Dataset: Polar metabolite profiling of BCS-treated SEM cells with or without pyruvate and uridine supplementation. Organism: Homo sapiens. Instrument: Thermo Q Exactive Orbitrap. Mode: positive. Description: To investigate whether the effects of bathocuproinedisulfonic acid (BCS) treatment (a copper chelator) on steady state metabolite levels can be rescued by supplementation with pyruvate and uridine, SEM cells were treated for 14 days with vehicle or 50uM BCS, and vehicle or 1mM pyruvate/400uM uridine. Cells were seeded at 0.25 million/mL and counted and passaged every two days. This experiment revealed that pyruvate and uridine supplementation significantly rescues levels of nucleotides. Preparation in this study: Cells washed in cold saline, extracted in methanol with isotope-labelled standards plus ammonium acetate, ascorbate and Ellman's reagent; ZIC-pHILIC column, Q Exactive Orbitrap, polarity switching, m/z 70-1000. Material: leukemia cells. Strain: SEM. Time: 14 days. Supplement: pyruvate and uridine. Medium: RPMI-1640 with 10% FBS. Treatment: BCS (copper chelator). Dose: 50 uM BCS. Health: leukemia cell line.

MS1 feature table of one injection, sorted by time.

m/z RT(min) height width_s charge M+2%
230.026 10.66 1.5e5 12 - -
391.100 10.66 1.4e5 8 - -
383.114 10.66 1.4e5 9 - -
364.097 10.66 1.3e5 27 - -
261.120 10.66 1.1e5 14 - -
387.069 10.66 8.8e4 9 - -
386.144 10.66 6.8e4 6 - -
301.015 10.66 6.8e4 14 - -
297.002 10.66 6.4e4 9 - -
170.057 10.66 6.1e4 17 - -
338.075 10.66 5.9e4 6 - -
263.041 10.66 5.2e4 11 - -
260.043 10.66 5.1e4 12 - -
219.026 10.66 4.7e4 8 - -
243.026 10.66 4.6e4 11 - -
187.096 10.66 4.4e4 461 - -
403.303 10.66 4.2e4 176 - -
301.069 10.66 3.7e4 9 - -
184.048 10.69 2.4e5 11 - -
347.070 10.69 1.3e5 30 - -
369.052 10.69 1.2e5 11 - -
262.139 10.69 1.2e5 11 - -
244.066 10.69 8.4e4 15 - -
315.010 10.69 7.9e4 8 - -
337.060 10.69 7.2e4 8 - -
347.057 10.69 6.7e4 26 - -
142.086 10.69 6.0e4 238 - -
319.019 10.69 5.2e4 6 - -
365.008 10.69 5.1e4 9 - -
386.990 10.69 4.9e4 9 - -
198.097 10.69 4.5e4 6 - -
289.052 10.69 4.0e4 18 - -
185.070 10.69 3.8e4 8 - -
299.036 10.72 3.1e5 9 1 -
329.060 10.72 4.7e4 8 - -
304.160 10.74 8.8e4 14 - -
277.054 10.74 8.7e4 14 - -
142.948 10.74 7.2e4 17 - -
178.992 10.74 4.6e4 8 - -
213.087 10.74 3.9e4 15 - -
505.068 10.77 3.0e5 6 - -
132.065 10.77 2.7e5 14 - -
273.071 10.77 2.3e5 12 - -
231.097 10.77 2.1e5 14 - -
321.091 10.77 1.9e5 6 - -
278.086 10.77 1.5e5 17 - -
258.109 10.77 1.3e5 17 - -
249.107 10.77 1.3e5 14 - -
319.075 10.77 1.2e5 12 - -
154.074 10.77 8.5e4 17 - -
389.128 10.77 7.9e4 11 - -
324.091 10.77 6.5e4 23 - -
185.092 10.77 5.0e4 11 - -
294.081 10.77 4.7e4 23 - -
259.092 10.77 4.5e4 31 - -
171.076 10.77 4.5e4 15 - -
192.987 10.77 4.1e4 9 - -
204.086 10.77 3.9e4 11 - -
89.107 10.77 3.7e4 26 - -
171.005 10.79 5.4e4 14 - -
447.065 10.82 4.6e5 11 1 -
324.057 10.82 2.6e5 12 - -
346.039 10.82 9.2e4 9 - -
322.111 10.82 7.7e4 12 - -
112.050 10.82 5.4e4 23 - -
89.115 10.82 4.0e4 101 - -
342.101 10.82 4.0e4 23 - -
71.085 10.82 3.9e4 83 - -
469.047 10.84 4.8e4 8 - -
155.081 10.87 4.0e4 21 - -
252.992 10.89 3.7e5 12 - -
181.008 10.89 2.2e5 11 - -
340.085 10.89 1.2e5 12 - -
284.196 10.89 1.1e5 46 - -
482.995 10.89 9.1e4 12 - -
268.966 10.89 7.6e4 11 - -
165.051 10.89 7.6e4 23 - -
461.000 10.89 6.2e4 6 - -
476.978 10.89 6.1e4 9 - -
468.998 10.89 5.7e4 8 - -
216.017 10.89 5.5e4 30 - -
276.154 10.89 5.4e4 11 - -
414.949 10.89 5.1e4 8 - -
336.022 10.89 4.8e4 55 - -
261.071 10.89 4.6e4 9 - -
128.107 10.89 4.0e4 409 - -
184.038 10.89 3.9e4 64 - -
260.076 10.89 3.9e4 27 - -
389.078 10.92 2.2e5 14 - -
164.128 10.92 1.1e5 30 - -
303.081 10.92 9.9e4 17 - -
454.996 10.92 9.2e4 11 - -
205.081 10.92 8.7e4 12 - -
257.076 10.92 8.4e4 26 - -
348.054 10.92 6.7e4 17 - -
200.040 10.92 6.4e4 15 - -
387.063 10.92 6.2e4 11 - -
366.064 10.92 5.8e4 21 - -
322.075 10.92 5.5e4 20 - -
174.992 10.92 5.4e4 159 - -
360.138 10.92 4.9e4 6 - -
296.096 10.92 4.5e4 15 - -
367.096 10.94 3.6e5 35 1 -
246.984 10.94 2.2e5 14 - -
337.030 10.94 1.8e5 15 - -
331.076 10.94 1.6e5 17 - -
442.061 10.94 1.4e5 8 - -
447.017 10.94 9.6e4 9 - -
273.036 10.94 9.5e4 12 - -
319.019 10.94 5.7e4 12 - -
611.020 10.94 5.5e4 15 - -
254.086 10.94 5.5e4 11 - -
462.991 10.94 5.3e4 8 - -
177.054 10.94 5.0e4 53 - -
128.034 10.94 4.5e4 40 - -
214.098 10.94 4.2e4 23 - -
146.044 10.94 4.2e4 8 - -
313.065 10.97 2.2e5 14 - -
349.086 10.97 1.9e5 15 - -
293.097 10.97 1.1e5 17 - -
334.075 10.97 1.0e5 12 - -
260.196 10.97 6.7e4 15 - -
193.133 10.97 4.2e4 186 - -
753.962 11.00 1.7e5 17 - -
759.966 11.00 1.5e5 18 1 -
338.340 11.00 5.3e4 52 - -
489.084 11.00 5.2e4 32 - -
294.226 11.00 5.0e4 454 - -
190.034 11.00 4.3e4 11 - -
87.104 11.00 4.1e4 20 - -
292.113 11.00 3.7e4 9 - -
589.041 11.02 2.2e5 17 1 -
627.944 11.02 1.9e5 18 1 18
428.073 11.02 1.2e5 12 - -
567.966 11.02 9.6e4 20 - -
545.955 11.02 5.0e4 6 - -
205.154 11.02 5.0e4 20 - -
130.122 11.02 4.4e4 208 - -
255.074 11.02 4.0e4 132 - -
97.027 11.05 6.3e4 17 - -
348.068 11.07 2.7e5 23 - -
589.006 11.07 2.3e5 15 1 18
97.028 11.07 1.4e5 14 - -
567.058 11.07 1.2e5 12 - -
911.998 11.07 1.2e5 11 - -
183.101 11.07 7.4e4 487 - -
586.973 11.07 7.2e4 17 - -
809.004 11.07 4.8e4 6 - -
288.070 11.07 4.3e4 14 - -
276.195 11.07 4.2e4 418 - -
136.105 11.07 4.0e4 168 - -
464.371 11.07 3.7e4 87 - -
546.998 11.10 1.4e5 14 1 -
508.032 11.10 5.6e4 11 - -
300.200 11.10 4.1e4 67 - -
237.196 11.10 3.7e4 73 - -
382.076 11.12 8.6e4 17 - -
933.972 11.12 4.5e4 8 - -
293.174 11.12 4.3e4 454 - -
426.989 11.15 1.4e5 17 - -
551.951 11.15 1.3e5 31 - -
230.174 11.15 4.0e4 445 - -
303.046 11.17 8.1e4 17 - -
152.056 11.17 5.6e4 9 - -
159.040 11.20 2.8e5 11 - -
364.063 11.20 2.4e5 11 - -
706.009 11.20 1.4e5 11 1 -
391.042 11.20 1.1e5 14 - -
88.039 11.20 1.1e5 11 - -
116.034 11.20 7.7e4 9 - -
353.092 11.20 5.3e4 6 - -
429.037 11.20 5.3e4 27 - -
281.098 11.20 4.6e4 51 - -
215.006 11.22 1.6e5 11 - -
222.108 11.22 1.2e5 11 - -
156.026 11.22 7.3e4 8 - -
160.075 11.22 6.8e4 52 - -
249.107 11.22 6.7e4 12 - -
375.073 11.22 6.0e4 8 - -
137.065 11.25 7.6e4 54 - -
319.112 11.25 5.2e4 12 - -
185.092 11.25 4.6e4 34 - -
589.950 11.25 3.9e4 24 - -
221.014 11.25 3.7e4 6 - -
175.180 11.27 7.8e4 32 - -
266.087 11.27 6.0e4 67 - -
450.017 11.27 4.3e4 41 - -
362.118 11.30 1.6e5 12 - -
431.100 11.30 1.2e5 12 - -
427.093 11.30 5.8e4 11 - -
268.966 11.30 4.4e4 21 - -
365.067 11.30 3.9e4 15 - -
375.112 11.33 1.5e5 11 - -
744.077 11.33 6.3e4 8 - -
538.163 11.33 4.4e4 55 - -
284.098 11.33 3.9e4 52 - -
343.052 11.38 3.9e5 12 1 10
631.165 11.38 1.7e5 8 - -
363.149 11.38 1.0e5 11 - -
287.086 11.38 6.7e4 9 - -
